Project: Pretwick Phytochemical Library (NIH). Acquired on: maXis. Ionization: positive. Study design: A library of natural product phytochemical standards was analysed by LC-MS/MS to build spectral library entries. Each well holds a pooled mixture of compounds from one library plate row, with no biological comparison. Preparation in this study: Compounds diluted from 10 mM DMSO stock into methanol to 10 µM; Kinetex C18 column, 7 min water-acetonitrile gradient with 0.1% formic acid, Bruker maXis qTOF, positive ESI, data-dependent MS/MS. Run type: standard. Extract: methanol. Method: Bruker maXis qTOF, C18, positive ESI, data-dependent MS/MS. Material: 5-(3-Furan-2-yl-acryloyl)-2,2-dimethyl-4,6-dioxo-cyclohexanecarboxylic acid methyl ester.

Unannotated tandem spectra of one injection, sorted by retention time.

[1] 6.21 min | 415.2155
121.135 92
173.055 65
174.138 98
211.976 100
233.179 76
281.036 80
297.285 73
327.168 61
371.161 63
391.994 43
394.176 35
396.808 59
397.189 82
402.202 59
410.495 67
415.214 59

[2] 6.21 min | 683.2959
182.103 23
199.090 21
288.924 24
305.150 26
327.125 22
360.108 22
364.989 20
367.060 26
371.169 100
372.183 23
457.141 20
547.359 35
577.091 25
590.086 21
597.316 23
598.363 24
668.392 24
680.466 21

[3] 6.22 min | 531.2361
123.123 82
128.954 48
134.992 75
152.999 75
176.919 64
241.227 48
265.035 68
301.314 55
310.110 86
313.819 57
324.316 100
324.883 59
348.822 50
365.144 64
389.096 55
401.170 55
428.157 41
445.329 75

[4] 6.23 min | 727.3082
155.072 73
185.077 84
266.963 69
301.138 86
311.124 64
337.084 75
372.178 100
392.877 76
405.209 62
439.146 67
445.245 78
465.218 67
488.841 69
508.295 95
522.896 62
555.031 73
641.325 75
696.723 80

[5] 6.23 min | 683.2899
107.084 61
127.036 69
212.167 64
232.089 64
244.120 61
247.045 77
260.840 66
272.162 77
301.120 66
347.167 72
358.312 72
371.164 89
481.188 62
535.762 90
597.307 100
611.441 61
613.342 62
625.343 67

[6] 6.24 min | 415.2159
257.173 73
274.050 54
297.282 77
298.281 59
301.138 73
311.285 59
340.168 50
369.221 61
371.040 100
371.160 98
372.402 55
373.159 48
379.018 45
388.315 68
389.264 57
413.205 71
413.302 54
413.359 82

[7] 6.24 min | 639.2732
137.006 53
145.963 56
170.098 51
171.063 68
185.074 68
199.093 57
227.125 49
287.140 55
288.890 55
301.138 55
413.217 55
455.287 58
489.061 51
529.057 49
545.610 51
553.300 100
607.349 53
634.373 60

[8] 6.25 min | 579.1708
122.019 2
151.156 2
174.130 3
197.806 2
245.078 11
246.071 2
260.821 2
278.871 2
300.016 3
301.141 100
302.143 21
303.139 2
316.886 2
319.148 3
371.153 3
397.320 2
411.257 2
512.324 2

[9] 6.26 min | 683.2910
111.042 77
152.004 70
203.100 70
214.123 100
243.132 98
246.114 77
259.915 75
284.177 91
288.140 83
301.138 93
320.261 83
353.065 84
384.153 84
419.173 98
582.814 84
598.314 81
605.237 77
648.259 77

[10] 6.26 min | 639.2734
98.037 68
127.036 62
127.051 66
155.069 68
185.131 72
186.078 62
199.095 68
229.100 59
271.178 65
277.030 62
278.991 62
302.145 61
306.127 63
347.170 73
361.185 68
464.532 66
554.333 62
567.302 100

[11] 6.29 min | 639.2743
95.934 59
109.064 60
142.056 56
186.099 56
219.058 58
226.961 56
227.200 64
243.126 67
287.146 63
301.147 58
303.244 58
365.133 100
365.182 56
371.158 60
521.259 71
554.314 59
590.028 60
635.326 58

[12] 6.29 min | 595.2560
156.075 34
173.081 52
174.017 36
188.070 37
200.099 39
212.907 40
219.102 40
243.124 39
260.117 42
261.007 36
317.111 100
346.996 52
347.157 48
400.480 35
405.791 52
419.161 38
509.273 47
520.491 38

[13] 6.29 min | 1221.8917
137.128 8
301.140 100
301.178 9
302.142 7
303.761 7
319.147 7
371.168 9
373.155 8
545.452 7
603.138 10
714.826 9
718.918 7
743.045 8
829.357 8
879.527 9
908.230 7
968.882 8
978.694 7

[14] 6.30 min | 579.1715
146.138 14
173.049 10
208.152 12
238.862 7
265.012 10
273.256 10
301.061 8
301.141 100
301.191 12
302.142 25
311.218 7
371.146 8
374.941 8
388.805 9
475.182 10
525.173 8
527.922 8
576.402 9

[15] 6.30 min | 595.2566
112.050 63
127.036 91
139.092 73
155.062 67
171.060 84
186.082 62
230.106 92
243.116 83
246.111 100
288.143 68
303.147 79
318.120 86
355.068 60
371.262 59
442.862 81
511.283 67
523.287 67
527.346 75

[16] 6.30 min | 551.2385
102.066 66
115.957 56
118.961 56
127.040 57
155.881 56
156.073 54
160.940 62
171.063 64
187.876 54
227.194 56
271.148 95
277.179 61
301.134 64
331.169 100
364.722 56
365.223 55
425.225 59
465.238 64

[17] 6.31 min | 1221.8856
154.033 14
211.188 10
245.078 14
260.949 14
294.939 11
301.138 100
301.179 10
302.146 10
371.169 19
379.072 11
443.193 13
465.222 12
536.079 12
732.972 12
813.669 13
944.016 12
956.408 13
1078.270 11

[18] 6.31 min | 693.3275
108.055 72
128.949 67
199.084 98
216.924 87
235.124 81
301.150 70
301.963 54
336.978 57
337.113 83
351.138 81
365.152 61
372.160 61
380.930 70
400.798 96
462.111 100
628.397 56
637.047 80
691.469 67

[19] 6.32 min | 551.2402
111.041 64
121.955 81
130.164 72
156.082 77
171.066 88
199.095 100
215.080 74
218.078 61
233.127 81
234.103 64
242.921 62
245.927 61
257.204 75
465.246 96
466.258 64
471.173 61
479.252 61
545.927 71

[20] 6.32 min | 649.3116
101.065 93
162.946 73
165.087 73
185.044 56
218.934 69
243.949 71
247.913 67
266.209 60
293.901 67
367.201 93
371.161 89
429.104 58
478.150 60
481.262 100
493.715 95
504.135 76
511.819 78
630.694 56

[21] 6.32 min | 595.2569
162.005 66
227.137 55
230.110 92
246.123 78
258.992 50
315.177 61
320.881 56
331.169 61
345.951 56
351.145 55
371.169 100
375.204 77
391.482 53
421.135 69
440.900 58
469.232 61
592.421 70
593.339 56

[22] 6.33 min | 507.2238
112.055 69
205.050 55
215.090 100
243.119 66
273.971 55
287.144 69
288.924 55
288.995 66
340.222 57
372.164 62
381.183 60
421.219 77
422.697 66
435.234 62
439.185 60
483.255 56
504.349 57
505.363 61

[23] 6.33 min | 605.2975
142.151 63
156.941 72
177.054 67
197.979 63
244.979 68
273.974 100
285.944 72
300.037 70
325.152 61
327.229 67
345.233 61
373.136 65
375.188 68
546.326 93
557.768 75
574.669 81
577.363 63
603.074 70

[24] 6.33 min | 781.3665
98.120 71
129.989 71
163.045 82
191.068 100
218.928 82
248.060 84
301.141 84
353.132 73
365.099 75
371.162 71
372.148 84
429.875 95
439.160 82
511.828 75
611.131 87
629.081 84
672.752 91
779.120 78

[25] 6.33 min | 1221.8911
129.991 28
300.778 26
301.142 100
302.126 32
302.150 24
371.157 43
371.171 32
456.137 24
521.014 21
532.147 30
547.000 21
637.625 21
699.367 22
879.833 23
899.028 27
902.020 24
1039.197 27
1053.915 31

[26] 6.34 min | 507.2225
127.047 49
128.043 51
140.080 48
142.063 57
195.025 54
216.087 48
230.116 52
243.118 49
309.035 53
331.024 53
331.285 50
365.076 62
371.163 64
381.178 100
382.201 49
389.170 49
421.211 49
422.218 50

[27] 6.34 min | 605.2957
226.136 62
261.136 77
306.845 100
320.225 60
360.894 91
370.902 55
371.162 55
380.973 74
383.163 91
435.074 72
435.219 77
438.864 64
504.962 68
512.085 57
546.433 57
593.911 81
603.368 66
603.417 68

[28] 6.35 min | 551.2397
107.964 37
127.036 41
158.992 38
161.919 47
193.054 40
199.089 100
204.968 46
227.215 38
254.988 36
261.142 38
271.175 42
276.121 43
277.103 37
310.899 36
402.162 40
414.918 36
496.212 37
540.712 41

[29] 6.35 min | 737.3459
117.015 60
128.949 67
160.991 60
192.960 75
250.943 80
259.947 55
305.171 82
378.894 63
385.169 67
433.232 100
534.892 83
535.025 65
537.126 57
555.078 67
584.982 77
623.115 65
678.017 63
733.630 65

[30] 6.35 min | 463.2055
155.077 80
199.093 62
222.025 59
244.982 51
249.777 80
337.161 65
355.121 55
367.056 51
367.281 55
378.181 65
383.157 94
385.291 77
386.282 51
415.129 55
417.134 51
435.140 100
437.187 83
461.311 51
